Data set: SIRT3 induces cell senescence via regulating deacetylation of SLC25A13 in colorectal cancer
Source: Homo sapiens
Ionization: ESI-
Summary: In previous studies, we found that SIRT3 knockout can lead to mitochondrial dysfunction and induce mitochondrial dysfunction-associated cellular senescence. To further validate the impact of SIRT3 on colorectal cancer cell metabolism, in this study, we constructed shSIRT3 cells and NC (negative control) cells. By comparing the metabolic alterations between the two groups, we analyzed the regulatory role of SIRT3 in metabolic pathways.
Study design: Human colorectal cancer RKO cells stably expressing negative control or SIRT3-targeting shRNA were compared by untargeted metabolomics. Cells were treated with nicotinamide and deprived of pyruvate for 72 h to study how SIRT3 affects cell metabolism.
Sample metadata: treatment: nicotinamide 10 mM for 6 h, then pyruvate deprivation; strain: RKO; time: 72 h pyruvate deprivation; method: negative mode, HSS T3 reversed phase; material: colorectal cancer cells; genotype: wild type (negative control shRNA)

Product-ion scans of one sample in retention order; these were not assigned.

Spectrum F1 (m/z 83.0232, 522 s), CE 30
Peak m/z	Intensity
66.9575	0.011
83.0232	1.000

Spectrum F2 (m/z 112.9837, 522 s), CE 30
Peak m/z	Intensity
68.9939	1.000
69.0328	0.075
71.0231	0.041
72.0075	0.054
85.0274	0.047
86.0227	0.051
96.0070	0.044
112.9838	0.058

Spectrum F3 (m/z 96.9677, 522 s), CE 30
Peak m/z	Intensity
78.9572	1.000
96.9678	0.180

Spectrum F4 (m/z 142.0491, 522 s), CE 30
Peak m/z	Intensity
58.0279	0.042
65.0125	0.036
65.9634	0.031
99.0435	0.082
114.0540	0.045
142.0491	1.000

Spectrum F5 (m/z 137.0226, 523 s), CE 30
Peak m/z	Intensity
93.0327	1.000
94.0281	0.075
94.0359	0.070
109.0273	0.052
137.0225	0.359

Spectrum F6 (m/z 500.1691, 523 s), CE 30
Peak m/z	Intensity
74.0229	0.098
86.0227	0.057
99.0546	0.074
128.0334	0.467
143.0443	0.670
145.0595	0.043
146.0442	0.067
179.0442	0.166
210.0867	0.187
227.0733	0.420
254.0770	0.280
272.0876	1.000
273.0913	0.082
303.2311	0.076
500.1692	0.138

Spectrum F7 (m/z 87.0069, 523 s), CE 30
Peak m/z	Intensity
53.8561	0.015
56.7002	0.015
69.2282	0.072
79.0192	0.016
87.0069	1.000

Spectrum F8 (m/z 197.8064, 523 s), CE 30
Peak m/z	Intensity
160.8403	0.318
162.8373	0.903
197.8063	1.000

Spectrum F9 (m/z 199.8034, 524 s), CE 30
Peak m/z	Intensity
94.0642	0.043
103.9181	0.031
138.0904	0.029
162.8373	0.698
164.8343	0.643
199.8034	1.000

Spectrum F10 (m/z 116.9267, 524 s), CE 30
Peak m/z	Intensity
59.0121	0.019
72.0072	0.027
73.0277	0.378
74.0229	0.041
90.0079	0.017
99.0070	0.036
99.9239	0.144
116.9266	1.000

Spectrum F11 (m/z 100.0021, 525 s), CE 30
Peak m/z	Intensity
55.0171	0.026
57.0329	0.330
58.0281	0.046
59.0121	0.109
69.0752	0.089
71.0121	0.029
72.9912	0.338
73.0276	0.150
74.8950	0.017
100.0022	1.000

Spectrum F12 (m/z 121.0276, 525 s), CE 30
Peak m/z	Intensity
61.9865	0.012
65.9965	0.008
66.0331	0.009
67.0283	0.012
69.0894	0.010
79.0283	0.017
82.0154	0.013
93.0327	0.011
94.0280	0.155
95.0233	0.009
108.0200	0.014
121.0277	1.000

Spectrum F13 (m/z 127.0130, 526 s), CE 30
Peak m/z	Intensity
57.9740	0.327
71.0121	0.045
80.0311	0.053
82.0280	0.333
83.0483	0.093
84.0436	0.210
85.0277	0.065
85.0389	0.364
86.0049	0.088
86.0228	0.116
100.0383	0.091
101.0048	0.286
110.0225	0.057
127.0130	1.000

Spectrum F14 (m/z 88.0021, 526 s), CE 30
Peak m/z	Intensity
59.0121	0.817
60.9914	0.479
69.0586	0.087
71.0121	1.000
88.0022	0.625

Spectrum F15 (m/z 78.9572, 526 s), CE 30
Peak m/z	Intensity
63.9606	0.036
64.0049	0.007
78.9572	1.000

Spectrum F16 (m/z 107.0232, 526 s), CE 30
Peak m/z	Intensity
64.0050	0.107
65.0127	1.000
65.9968	0.434
90.0077	0.057
107.0234	0.239

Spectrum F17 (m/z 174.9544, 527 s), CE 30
Peak m/z	Intensity
118.9643	0.158
134.0339	0.048
146.9593	1.000
148.0498	0.073
174.9543	0.134

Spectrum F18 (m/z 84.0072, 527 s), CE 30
Peak m/z	Intensity
55.0173	0.269
57.9916	1.000
60.9238	0.179
68.9543	0.298
73.8880	0.167

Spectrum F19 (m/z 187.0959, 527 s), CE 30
Peak m/z	Intensity
59.0121	0.070
61.9866	0.093
97.0640	0.050
99.9238	0.085
115.9187	0.043
125.0953	1.000
126.0985	0.066
141.8663	0.565
159.8770	0.323
160.0499	0.063
169.0847	0.057
187.0959	0.770

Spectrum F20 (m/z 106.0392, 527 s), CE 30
Peak m/z	Intensity
64.0049	0.027
64.0175	0.119
65.0127	0.251
65.9967	0.085
106.0392	1.000

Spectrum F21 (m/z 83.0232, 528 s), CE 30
Peak m/z	Intensity
66.9573	0.009
83.0232	1.000

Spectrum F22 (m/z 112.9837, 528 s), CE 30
Peak m/z	Intensity
68.9939	1.000
69.0327	0.075
71.0231	0.057
85.0276	0.068
86.0230	0.049
96.0072	0.042
112.9839	0.075

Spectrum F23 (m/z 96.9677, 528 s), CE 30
Peak m/z	Intensity
78.9572	1.000
96.9678	0.166

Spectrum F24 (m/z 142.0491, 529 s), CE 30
Peak m/z	Intensity
75.0123	0.039
78.9429	0.033
99.0429	0.085
114.0542	0.092
116.0242	0.050
142.0488	1.000

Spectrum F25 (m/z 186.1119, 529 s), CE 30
Peak m/z	Intensity
97.0640	0.051
125.0953	0.897
126.0986	0.038
142.1218	0.046
169.0847	0.038
186.1118	1.000

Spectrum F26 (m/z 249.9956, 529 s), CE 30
Peak m/z	Intensity
61.9866	0.116
121.0276	0.616
165.0175	1.000
166.0207	0.072

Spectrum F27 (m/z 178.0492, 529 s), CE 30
Peak m/z	Intensity
90.9960	0.064
134.0593	1.000
134.9860	0.217
135.0428	0.042
135.0628	0.044
141.8660	0.048
159.8767	0.042
161.0432	0.049
178.0490	0.825

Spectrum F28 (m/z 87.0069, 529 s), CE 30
Peak m/z	Intensity
53.6102	0.013
57.4245	0.013
59.0120	0.030
62.1643	0.014
69.2290	0.078
79.1308	0.015
87.0069	1.000

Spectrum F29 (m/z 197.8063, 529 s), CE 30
Peak m/z	Intensity
160.8403	0.316
162.8373	0.854
197.8064	1.000

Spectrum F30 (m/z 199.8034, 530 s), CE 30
Peak m/z	Intensity
156.0467	0.032
162.8373	0.630
164.8344	0.556
199.8034	1.000

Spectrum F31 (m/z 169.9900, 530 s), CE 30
Peak m/z	Intensity
56.9787	0.115
57.9739	0.133
126.0000	1.000

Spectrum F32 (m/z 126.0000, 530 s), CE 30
Peak m/z	Intensity
56.9787	1.000
57.9740	0.716
83.9894	0.080
85.0388	0.054
125.9999	0.201

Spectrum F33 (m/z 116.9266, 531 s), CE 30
Peak m/z	Intensity
59.0121	0.023
72.0072	0.023
73.0277	0.363
74.0229	0.040
90.0080	0.019
99.0067	0.036
99.9239	0.139
100.9236	0.016
116.9266	1.000

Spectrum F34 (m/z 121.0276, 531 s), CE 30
Peak m/z	Intensity
60.0367	0.006
61.9865	0.007
68.9510	0.006
69.0866	0.012
69.0901	0.024
79.0279	0.007
84.0636	0.006
94.0279	0.128
95.0225	0.008
121.0276	1.000

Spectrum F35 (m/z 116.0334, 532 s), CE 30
Peak m/z	Intensity
59.0121	0.049
73.0277	1.000
74.0229	0.096
89.0128	0.060
99.0070	0.086
99.9239	0.292
116.0334	0.140

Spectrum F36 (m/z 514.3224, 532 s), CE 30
Peak m/z	Intensity
61.9866	1.000

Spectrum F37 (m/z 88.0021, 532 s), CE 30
Peak m/z	Intensity
59.0120	0.778
60.9914	0.223
71.0120	1.000
88.0022	0.589

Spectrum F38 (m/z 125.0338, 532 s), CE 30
Peak m/z	Intensity
56.9787	1.000
57.9740	0.743
83.9895	0.088

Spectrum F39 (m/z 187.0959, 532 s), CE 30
Peak m/z	Intensity
59.0120	0.067
61.9866	0.135
97.0639	0.059
99.9239	0.110
115.9190	0.054
121.0275	0.049
125.0953	1.000
125.8711	0.041
126.0986	0.116
133.0387	0.047
141.8663	0.612
159.8770	0.374
160.0493	0.087
169.0850	0.047
187.0959	0.865

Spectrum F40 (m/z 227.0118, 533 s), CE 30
Peak m/z	Intensity
56.9787	0.048
57.9739	0.057
95.0232	0.109
102.0001	0.217
126.0000	1.000
180.8295	0.092
183.0217	0.102
227.0122	0.100
